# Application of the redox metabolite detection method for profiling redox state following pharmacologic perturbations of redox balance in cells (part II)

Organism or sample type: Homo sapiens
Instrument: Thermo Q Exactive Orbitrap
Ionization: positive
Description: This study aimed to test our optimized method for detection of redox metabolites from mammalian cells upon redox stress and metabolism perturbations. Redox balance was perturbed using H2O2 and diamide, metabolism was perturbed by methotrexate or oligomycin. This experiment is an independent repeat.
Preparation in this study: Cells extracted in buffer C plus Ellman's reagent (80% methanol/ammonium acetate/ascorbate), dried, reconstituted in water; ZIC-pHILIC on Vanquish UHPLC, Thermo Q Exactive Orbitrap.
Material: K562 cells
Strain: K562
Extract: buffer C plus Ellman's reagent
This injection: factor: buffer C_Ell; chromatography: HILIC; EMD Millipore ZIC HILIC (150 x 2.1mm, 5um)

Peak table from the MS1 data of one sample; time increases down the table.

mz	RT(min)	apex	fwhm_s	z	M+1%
237.086	6.46	2.3e5	9	-	-
144.065	6.46	2.2e5	13	-	-
806.940	6.46	2.1e5	13	-	-
161.092	6.46	1.9e5	9	-	-
327.165	6.46	1.9e5	9	-	-
677.242	6.46	1.7e5	17	-	-
307.064	6.46	1.5e5	6	-	-
201.123	6.46	1.3e5	11	-	-
341.181	6.46	1.3e5	13	-	-
175.108	6.46	1.2e5	9	-	-
285.082	6.46	1.2e5	13	-	-
128.071	6.46	1.2e5	17	-	-
86.060	6.46	1.1e5	30	-	-
440.267	6.46	1.0e5	65	-	-
159.149	6.46	9.8e4	30	-	-
561.993	6.46	9.6e4	13	-	-
147.076	6.46	9.2e4	11	-	-
120.065	6.46	8.4e4	17	-	-
126.055	6.46	8.2e4	35	-	-
244.129	6.46	6.4e4	9	-	-
193.133	6.46	5.7e4	9	-	-
190.107	6.49	9.4e5	17	1	12
119.016	6.49	8.8e5	11	-	-
176.037	6.49	4.7e5	9	-	-
410.968	6.49	4.2e5	15	-	-
391.026	6.49	3.0e5	9	-	-
143.081	6.49	2.4e5	11	-	-
186.076	6.49	1.7e5	46	-	-
184.181	6.49	1.3e5	74	-	-
319.136	6.49	1.2e5	11	-	-
347.036	6.49	1.1e5	13	-	-
129.066	6.49	8.9e4	9	-	-
158.117	6.49	8.2e4	13	-	-
141.138	6.49	6.0e4	22	-	-
224.113	6.53	1.2e5	17	-	-
242.158	6.53	4.9e4	11	-	-
284.196	6.57	7.0e5	39	1	15
106.050	6.57	4.0e5	11	-	-
192.024	6.57	2.7e5	9	-	-
121.040	6.57	1.4e5	22	-	-
448.363	6.57	1.4e5	41	-	-
170.081	6.57	1.3e5	13	-	-
258.108	6.57	1.2e5	11	-	-
374.062	6.57	8.3e4	22	-	-
188.091	6.57	8.3e4	17	-	-
560.470	6.57	7.1e4	22	-	-
238.180	6.57	6.0e4	20	-	-
149.117	6.57	5.4e4	17	-	-
267.154	6.57	5.4e4	17	-	-
152.128	6.57	5.2e4	11	-	-
232.117	6.57	5.0e4	17	-	-
227.064	6.60	7.1e5	15	-	-
188.055	6.60	5.0e5	13	-	-
90.091	6.60	2.2e5	20	-	-
250.139	6.60	1.5e5	11	-	-
436.341	6.60	7.5e4	24	-	-
346.054	6.60	7.3e4	9	-	-
243.037	6.60	7.1e4	11	-	-
185.165	6.60	6.8e4	17	-	-
261.242	6.60	5.5e4	11	-	-
415.009	6.60	5.5e4	9	-	-
145.072	6.64	2.3e5	15	-	-
177.113	6.64	9.7e4	39	-	-
361.015	6.64	8.1e4	11	-	-
191.055	6.64	7.1e4	9	-	-
249.045	6.64	6.1e4	9	-	-
209.055	6.64	5.9e4	13	-	-
160.060	6.64	5.8e4	11	-	-
250.079	6.64	5.3e4	11	-	-
289.248	6.64	4.9e4	17	-	-
152.057	6.68	6.9e5	15	-	-
203.139	6.68	6.2e5	15	1	10
243.060	6.68	5.4e5	15	-	-
205.104	6.68	4.7e5	13	-	-
162.112	6.68	1.1e5	17	-	-
172.133	6.68	9.1e4	22	-	-
170.970	6.68	7.9e4	9	-	-
191.102	6.71	1.1e6	13	1	7
267.058	6.71	8.3e5	20	1	10
160.017	6.71	8.2e5	13	-	-
213.084	6.71	2.0e5	13	-	-
217.068	6.71	1.8e5	17	-	-
245.076	6.71	1.8e5	15	-	-
198.124	6.71	1.2e5	22	-	-
464.373	6.71	1.1e5	37	-	-
214.118	6.71	9.3e4	13	-	-
128.953	6.71	7.9e4	15	-	-
341.181	6.71	6.9e4	13	-	-
195.995	6.71	6.8e4	9	-	-
125.036	6.71	6.5e4	17	-	-
325.038	6.71	6.5e4	9	-	-
283.032	6.71	6.0e4	15	-	-
217.154	6.71	5.9e4	17	-	-
482.404	6.71	5.5e4	11	-	-
283.175	6.71	5.0e4	9	-	-
261.144	6.75	6.7e5	17	1	11
72.081	6.75	6.0e5	7	-	-
165.066	6.75	2.8e5	15	-	-
295.128	6.75	1.7e5	15	-	-
194.102	6.75	1.6e5	24	-	-
383.399	6.75	1.3e5	22	-	-
198.128	6.75	9.5e4	65	-	-
111.055	6.75	9.1e4	30	-	-
283.124	6.75	8.8e4	9	-	-
237.108	6.75	8.6e4	30	-	-
372.065	6.75	7.7e4	35	-	-
836.584	6.75	6.9e4	22	-	-
250.188	6.75	5.9e4	24	-	-
364.136	6.75	5.5e4	20	-	-
344.227	6.75	5.4e4	30	-	-
190.012	6.75	5.1e4	11	-	-
432.387	6.75	4.6e4	13	-	-
339.263	6.79	7.0e5	39	1	19
230.121	6.79	1.6e5	35	-	-
123.040	6.79	9.5e4	37	-	-
173.042	6.79	6.5e4	11	-	-
358.294	6.79	4.7e4	9	-	-
358.233	6.82	8.7e4	35	-	-
330.008	6.82	7.7e4	37	-	-
129.102	6.82	5.8e4	9	-	-
350.326	6.82	5.8e4	15	-	-
215.223	6.82	5.1e4	17	-	-
111.092	6.82	5.0e4	22	-	-
187.108	6.86	7.5e5	24	-	-
204.030	6.86	5.4e5	13	-	-
280.150	6.86	2.2e5	15	-	-
194.067	6.86	1.5e5	11	-	-
199.169	6.86	1.3e5	140	-	-
226.012	6.86	1.3e5	13	-	-
208.169	6.86	1.3e5	43	-	-
123.092	6.86	1.1e5	39	-	-
170.085	6.86	9.6e4	15	-	-
243.965	6.86	8.9e4	20	-	-
226.025	6.86	6.5e4	37	-	-
144.138	6.86	6.5e4	28	-	-
212.105	6.86	5.8e4	11	-	-
759.570	6.86	5.4e4	15	-	-
239.100	6.86	5.2e4	17	-	-
282.083	6.89	1.1e6	13	1	11
216.030	6.89	7.8e5	20	-	-
118.091	6.89	4.6e5	13	-	-
352.171	6.89	4.5e5	11	-	-
118.081	6.89	3.9e5	11	-	-
176.037	6.89	3.3e5	24	-	-
146.027	6.89	3.1e5	26	-	-
411.284	6.89	2.5e5	15	-	-
158.027	6.89	2.4e5	22	-	-
161.096	6.89	2.0e5	138	-	-
235.092	6.89	1.8e5	11	-	-
746.603	6.89	1.3e5	20	1	49
216.049	6.89	1.3e5	15	-	-
172.169	6.89	1.0e5	48	-	-
103.050	6.89	8.1e4	13	-	-
500.296	6.89	8.1e4	11	-	-
168.065	6.89	7.8e4	37	-	-
706.535	6.89	6.8e4	20	-	-
196.064	6.89	6.7e4	9	-	-
155.106	6.89	5.8e4	24	-	-
430.254	6.89	5.6e4	9	-	-
273.048	6.93	8.0e5	13	1	8
73.084	6.93	7.0e5	13	-	-
356.217	6.93	5.7e5	13	1	18
162.050	6.93	5.6e5	13	-	-
77.091	6.93	5.4e5	13	-	-
118.082	6.93	4.3e5	11	-	-
118.090	6.93	4.1e5	13	-	-
119.083	6.93	3.1e5	13	-	-
732.553	6.93	2.2e5	17	1	54
440.943	6.93	2.0e5	39	-	-
787.602	6.93	1.8e5	24	-	-
118.092	6.93	1.6e5	9	-	-
118.120	6.93	1.6e5	13	-	-
309.128	6.93	1.4e5	15	-	-
314.138	6.93	1.4e5	13	-	-
144.102	6.93	1.3e5	20	-	-
234.185	6.93	1.3e5	39	-	-
357.176	6.93	1.3e5	15	-	-
374.213	6.93	1.3e5	9	-	-
238.012	6.93	1.2e5	24	-	-
238.086	6.93	1.0e5	11	-	-
251.185	6.93	9.3e4	74	-	-
184.073	6.93	9.1e4	28	-	-
220.133	6.93	8.7e4	30	-	-
163.075	6.93	8.5e4	54	-	-
120.093	6.93	7.2e4	11	-	-
209.068	6.93	7.2e4	17	-	-
400.243	6.93	7.1e4	46	-	-
193.133	6.93	6.6e4	30	-	-
365.206	6.93	6.5e4	30	-	-
720.588	6.93	6.1e4	13	-	-
282.221	6.93	5.9e4	30	-	-
152.128	6.93	4.6e4	11	-	-
244.094	6.97	8.9e5	13	1	8
175.022	6.97	2.2e5	11	-	-
288.202	6.97	1.6e5	26	-	-
758.568	6.97	1.5e5	17	-	-
266.076	6.97	1.3e5	15	-	-
278.123	6.97	1.3e5	13	-	-
155.081	6.97	1.3e5	15	-	-
118.051	6.97	1.3e5	11	-	-
